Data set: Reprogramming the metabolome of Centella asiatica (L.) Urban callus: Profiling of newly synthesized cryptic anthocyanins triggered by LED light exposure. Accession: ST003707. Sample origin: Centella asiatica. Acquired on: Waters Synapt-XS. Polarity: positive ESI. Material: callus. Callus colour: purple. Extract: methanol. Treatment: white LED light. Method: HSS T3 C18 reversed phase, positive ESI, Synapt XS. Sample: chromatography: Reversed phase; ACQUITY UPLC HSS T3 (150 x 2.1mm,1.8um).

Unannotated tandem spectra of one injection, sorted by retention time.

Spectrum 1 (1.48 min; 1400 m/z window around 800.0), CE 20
strong (>30%): 132.112
medium (5-30%): 133.116 195.128 254.176 254.185
weak (<5%): 195.120

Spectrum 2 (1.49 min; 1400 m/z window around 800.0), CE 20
strong (>30%): 132.111
medium (5-30%): 133.115 195.126 195.138 254.180
weak (<5%): 312.184

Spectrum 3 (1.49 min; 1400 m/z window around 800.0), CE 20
strong (>30%): 132.112
medium (5-30%): 195.120 195.131 254.182
weak (<5%): 195.108 254.157 312.189

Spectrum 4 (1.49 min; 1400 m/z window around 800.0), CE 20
strong (>30%): 132.111
medium (5-30%): 118.096 133.116 195.106 195.126 254.182

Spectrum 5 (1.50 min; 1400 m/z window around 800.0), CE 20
strong (>30%): 132.112
medium (5-30%): 118.095 195.130 254.182

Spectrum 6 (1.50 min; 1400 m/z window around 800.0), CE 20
strong (>30%): 132.113 254.180
medium (5-30%): 118.098 195.127 254.202 255.184
weak (<5%): 195.148 294.169

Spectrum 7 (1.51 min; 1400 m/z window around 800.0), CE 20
strong (>30%): 132.112 195.125 254.183
medium (5-30%): 118.098 163.074 212.120
weak (<5%): 254.151

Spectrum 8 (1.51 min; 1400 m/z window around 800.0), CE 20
strong (>30%): 132.110 195.125 254.181 254.195
medium (5-30%): 118.095 163.072 195.093 195.098 255.180 255.187
weak (<5%): 195.147

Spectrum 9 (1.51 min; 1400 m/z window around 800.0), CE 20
strong (>30%): 132.112 195.124 254.183
medium (5-30%): 118.096 163.069 163.075 195.101 195.136 255.183

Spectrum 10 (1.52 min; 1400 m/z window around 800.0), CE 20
strong (>30%): 132.112 195.126 254.180
medium (5-30%): 118.095 163.072 196.128 255.180
weak (<5%): 195.150

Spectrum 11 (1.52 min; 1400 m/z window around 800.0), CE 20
strong (>30%): 132.111 195.125 254.182
medium (5-30%): 118.095 163.072 196.120 255.190 294.168
weak (<5%): 195.154 255.174 294.155

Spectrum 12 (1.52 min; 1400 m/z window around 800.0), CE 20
strong (>30%): 132.111 195.125 254.183
medium (5-30%): 118.095 255.186
